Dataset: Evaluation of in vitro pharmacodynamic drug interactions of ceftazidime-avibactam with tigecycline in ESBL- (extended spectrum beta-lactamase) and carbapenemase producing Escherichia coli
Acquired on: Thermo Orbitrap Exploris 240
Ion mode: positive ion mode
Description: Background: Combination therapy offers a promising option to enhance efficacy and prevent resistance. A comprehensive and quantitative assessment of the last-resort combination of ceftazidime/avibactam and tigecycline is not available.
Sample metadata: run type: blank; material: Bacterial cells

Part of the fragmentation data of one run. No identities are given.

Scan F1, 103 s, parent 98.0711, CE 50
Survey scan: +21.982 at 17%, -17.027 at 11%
Mass intensity
47.5843 328
50.8227 365
51.0965 320
55.6925 412
59.2396 321
98.0710 999

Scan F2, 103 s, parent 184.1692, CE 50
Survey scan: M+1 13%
Mass intensity
51.9373 933
74.8401 999
89.8116 910
169.2159 892

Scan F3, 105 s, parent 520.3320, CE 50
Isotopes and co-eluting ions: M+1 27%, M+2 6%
Mass intensity
64.7255 299
89.0598 790
102.8468 294
103.4744 348
139.6116 271
155.2858 348
228.4159 999

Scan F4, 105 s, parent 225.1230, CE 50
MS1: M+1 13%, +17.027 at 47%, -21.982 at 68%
Mass intensity
53.3940 797
59.2003 731
63.8698 999
72.0455 894
83.2706 813
221.5220 758

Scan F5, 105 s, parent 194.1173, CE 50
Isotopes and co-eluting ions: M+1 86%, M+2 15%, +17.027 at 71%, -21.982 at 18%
Mass intensity
51.1071 936
75.5697 931
80.3013 999
81.7678 907
131.2044 899

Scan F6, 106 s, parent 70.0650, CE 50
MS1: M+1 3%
Mass intensity
66.8266 21
70.0650 999

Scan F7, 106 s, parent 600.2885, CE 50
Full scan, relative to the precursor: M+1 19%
Mass intensity
72.9228 999
160.0677 960
244.8997 895
346.7982 969

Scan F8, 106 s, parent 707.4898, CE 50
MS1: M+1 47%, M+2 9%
Mass intensity
179.0581 730
188.1767 855
633.1222 999
669.0018 910

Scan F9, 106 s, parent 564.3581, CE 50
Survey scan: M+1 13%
Mass intensity
68.0455 848
197.9615 959
463.7122 936
488.0841 999

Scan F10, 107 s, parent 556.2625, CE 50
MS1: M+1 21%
Mass intensity
66.3101 476
82.4761 521
149.6724 568
177.8198 529
228.4060 999
228.4333 918
412.1472 643

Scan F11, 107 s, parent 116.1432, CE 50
Mass intensity
70.0650 999

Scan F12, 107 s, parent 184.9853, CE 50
Mass intensity
43.4159 871
57.6828 743
59.7845 819
68.3960 897
72.9065 860
81.6211 999
99.9808 798
132.9131 777
143.7593 858

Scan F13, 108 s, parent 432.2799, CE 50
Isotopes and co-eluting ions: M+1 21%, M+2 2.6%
Mass intensity
69.2270 181
71.6070 239
72.6768 220
89.0602 478
109.7428 197
118.3788 235
118.8195 206
228.3957 277
228.4222 999

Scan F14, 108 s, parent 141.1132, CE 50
Mass intensity
59.3954 950
65.1562 999
137.2275 892

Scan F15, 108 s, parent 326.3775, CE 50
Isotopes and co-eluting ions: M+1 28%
Mass intensity
241.0495 536
260.8113 557
273.6985 522
326.3791 999

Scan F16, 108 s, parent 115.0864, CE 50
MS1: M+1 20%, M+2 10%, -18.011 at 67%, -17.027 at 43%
Mass intensity
43.4780 292
65.2484 260
70.0650 999
107.3919 289

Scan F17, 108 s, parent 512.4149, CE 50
Mass intensity
56.1367 381
61.8924 300
98.9874 303
228.4090 999

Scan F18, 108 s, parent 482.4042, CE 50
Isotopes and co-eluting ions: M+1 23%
Mass intensity
58.0495 733
60.0887 772
62.0622 999
87.0971 849

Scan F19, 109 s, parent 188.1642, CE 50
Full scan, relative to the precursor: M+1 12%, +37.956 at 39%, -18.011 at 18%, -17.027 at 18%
Mass intensity
42.5194 884
42.6145 999
71.8606 823
94.5648 930
101.8401 939
164.1026 957

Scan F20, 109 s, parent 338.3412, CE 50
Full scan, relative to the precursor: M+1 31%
Mass intensity
56.8996 101
112.7866 84
141.7342 93
228.4176 999

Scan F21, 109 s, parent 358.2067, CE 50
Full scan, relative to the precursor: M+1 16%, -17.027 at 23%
Mass intensity
69.3346 269
73.2764 238
128.4019 280
225.2324 284
227.3380 301
228.4047 999
228.4353 573

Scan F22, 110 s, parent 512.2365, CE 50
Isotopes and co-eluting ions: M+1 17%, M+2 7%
Mass intensity
54.7404 774
55.1973 757
58.5017 758
86.0393 718
228.4053 999
231.3560 723
356.4002 726
365.0246 822

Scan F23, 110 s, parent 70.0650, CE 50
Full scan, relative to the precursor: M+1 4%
Mass intensity
59.5732 26
70.0650 999

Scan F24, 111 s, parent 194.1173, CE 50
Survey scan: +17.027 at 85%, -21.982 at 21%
Mass intensity
48.0292 483
70.2772 564
88.7804 582
88.8528 507
107.0489 578
121.7864 507
135.0440 999
143.5585 609

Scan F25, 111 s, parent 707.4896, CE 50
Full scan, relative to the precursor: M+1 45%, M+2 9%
Mass intensity
86.6500 318
93.8279 347
113.8260 362
116.2234 348
215.1228 334
225.8346 373
228.3148 360
228.3992 418
228.4256 999
583.7643 360

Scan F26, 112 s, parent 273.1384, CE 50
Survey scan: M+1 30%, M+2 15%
Mass intensity
53.4856 180
66.3629 217
103.0499 217
103.4216 247
167.0721 271
180.0812 302
228.4188 999
228.4421 227

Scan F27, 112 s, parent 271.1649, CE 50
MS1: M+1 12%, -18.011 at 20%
Mass intensity
95.0593 898
200.9593 999
216.2296 808
221.8666 882

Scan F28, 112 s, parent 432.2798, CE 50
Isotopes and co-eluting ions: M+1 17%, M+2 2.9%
Mass intensity
90.9273 994
146.1003 977
160.0524 999

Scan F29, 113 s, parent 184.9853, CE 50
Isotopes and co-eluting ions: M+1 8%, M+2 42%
Mass intensity
42.3019 718
46.4452 767
63.6331 888
84.4157 837
158.6515 999

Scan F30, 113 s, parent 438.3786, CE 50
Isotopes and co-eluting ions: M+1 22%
Mass intensity
57.8916 868
62.0300 929
71.9295 852
93.9445 999
301.7881 888

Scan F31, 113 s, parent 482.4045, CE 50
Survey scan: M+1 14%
Mass intensity
65.2835 140
68.5762 137
114.9697 159
141.2678 136
228.4097 999

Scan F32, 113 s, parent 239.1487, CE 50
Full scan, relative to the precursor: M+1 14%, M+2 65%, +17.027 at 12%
Mass intensity
85.4236 224
102.6449 254
160.1049 238
169.1555 245
179.1413 246
228.4152 999

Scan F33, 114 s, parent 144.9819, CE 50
Mass intensity
52.8165 952
53.6113 923
70.2435 889
80.6291 999
135.3873 936

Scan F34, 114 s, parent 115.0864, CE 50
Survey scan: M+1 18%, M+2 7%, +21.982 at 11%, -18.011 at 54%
Mass intensity
46.8672 237
51.7690 243
51.9829 228
57.7118 243
70.0650 999
79.4446 246
90.3310 234
94.6357 254
102.5497 257

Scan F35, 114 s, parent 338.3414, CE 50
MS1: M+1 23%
Mass intensity
83.8748 398
86.6664 399
199.1906 394
202.6775 404
228.4134 999
320.9604 537

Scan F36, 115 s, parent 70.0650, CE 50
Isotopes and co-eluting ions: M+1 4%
Mass intensity
47.6996 22
70.0650 999

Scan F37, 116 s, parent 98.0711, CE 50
Mass intensity
98.0710 999

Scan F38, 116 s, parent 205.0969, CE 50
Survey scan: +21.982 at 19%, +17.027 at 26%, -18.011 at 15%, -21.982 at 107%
Mass intensity
67.7594 944
79.6567 793
109.4012 840
160.3874 999

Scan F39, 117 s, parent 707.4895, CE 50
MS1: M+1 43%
Mass intensity
83.3716 149
135.7804 149
167.6858 124
228.4100 999
239.3695 129

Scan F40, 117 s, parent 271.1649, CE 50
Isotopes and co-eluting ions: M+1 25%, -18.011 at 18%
Mass intensity
50.5266 200
69.2139 231
85.1658 274
122.0446 204
194.4513 233
224.6612 227
228.4175 999

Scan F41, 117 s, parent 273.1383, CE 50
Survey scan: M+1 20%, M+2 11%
Mass intensity
130.8933 678
131.0188 671
167.0726 900
179.8776 638
180.0806 999
228.0557 797

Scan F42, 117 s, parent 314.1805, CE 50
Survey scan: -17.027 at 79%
Mass intensity
60.0497 999
111.0867 818
112.1514 864
242.9869 936

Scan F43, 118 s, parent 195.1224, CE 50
Mass intensity
57.6381 799
72.3260 824
99.7522 867
101.8722 891
109.4889 884
179.2877 999

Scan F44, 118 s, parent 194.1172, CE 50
Mass intensity
54.0339 608
60.9837 214
135.0444 297
136.0872 999

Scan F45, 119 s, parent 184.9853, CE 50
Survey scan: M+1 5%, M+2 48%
Mass intensity
45.3122 999
65.7551 962
93.9380 940

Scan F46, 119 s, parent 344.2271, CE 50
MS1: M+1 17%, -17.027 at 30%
Mass intensity
59.3020 113
60.9261 148
88.8026 144
150.8739 137
228.4175 999
311.5523 137

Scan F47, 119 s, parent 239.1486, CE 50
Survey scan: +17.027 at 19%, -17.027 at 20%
Mass intensity
90.0759 172
132.9126 172
221.8940 176
228.4065 999
228.4375 283

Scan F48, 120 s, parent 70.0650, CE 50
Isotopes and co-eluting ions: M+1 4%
Mass intensity
43.4198 24
70.0650 999

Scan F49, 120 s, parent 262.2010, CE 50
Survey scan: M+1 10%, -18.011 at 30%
Mass intensity
59.0540 919
68.9580 999
121.0772 944
138.8310 927
161.8923 959
223.2542 971

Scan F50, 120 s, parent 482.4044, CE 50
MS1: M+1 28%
Mass intensity
67.5132 82
83.9183 69
88.6423 73
125.7232 68
228.4174 999
331.1037 86
439.1490 70

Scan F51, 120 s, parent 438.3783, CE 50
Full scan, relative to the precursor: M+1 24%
Mass intensity
81.0528 928
134.1407 999
223.7764 954
274.7157 882
307.8192 944
399.3983 994

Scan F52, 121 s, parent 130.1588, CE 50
Mass intensity
77.9961 70
84.0443 999
84.0807 287
103.8925 75
130.1591 94

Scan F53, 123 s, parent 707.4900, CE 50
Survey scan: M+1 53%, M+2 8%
Mass intensity
91.9888 853
98.8574 755
287.0005 837
371.8641 999
402.0968 847
680.1947 893

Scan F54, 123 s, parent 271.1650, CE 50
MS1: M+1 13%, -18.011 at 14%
Mass intensity
79.5774 205
83.5681 254
85.1364 222
203.5414 208
228.4101 999

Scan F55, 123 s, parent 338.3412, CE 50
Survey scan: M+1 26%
Mass intensity
54.6942 586
58.5598 531
228.4242 999

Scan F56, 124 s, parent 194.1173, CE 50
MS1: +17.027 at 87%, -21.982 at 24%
Mass intensity
59.0731 659
68.0290 882
85.1211 883
101.8707 790
135.0432 999
153.9327 735

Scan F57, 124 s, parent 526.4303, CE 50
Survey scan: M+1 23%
Mass intensity
58.9525 619
62.8292 521
136.7390 645
205.8774 537
214.9034 539
228.4022 584
228.4265 999

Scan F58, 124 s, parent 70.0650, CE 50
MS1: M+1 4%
Mass intensity
61.9830 18
70.0650 999

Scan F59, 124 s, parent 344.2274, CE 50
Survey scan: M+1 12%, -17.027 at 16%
Mass intensity
52.0861 312
55.0310 348
63.8026 285
84.6203 276
128.0385 319
169.6400 284
205.9796 282
228.4106 999

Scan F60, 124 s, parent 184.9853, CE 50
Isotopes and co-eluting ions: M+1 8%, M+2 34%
Mass intensity
81.7048 966
85.8653 795
116.6052 999
133.4846 841
152.7442 841
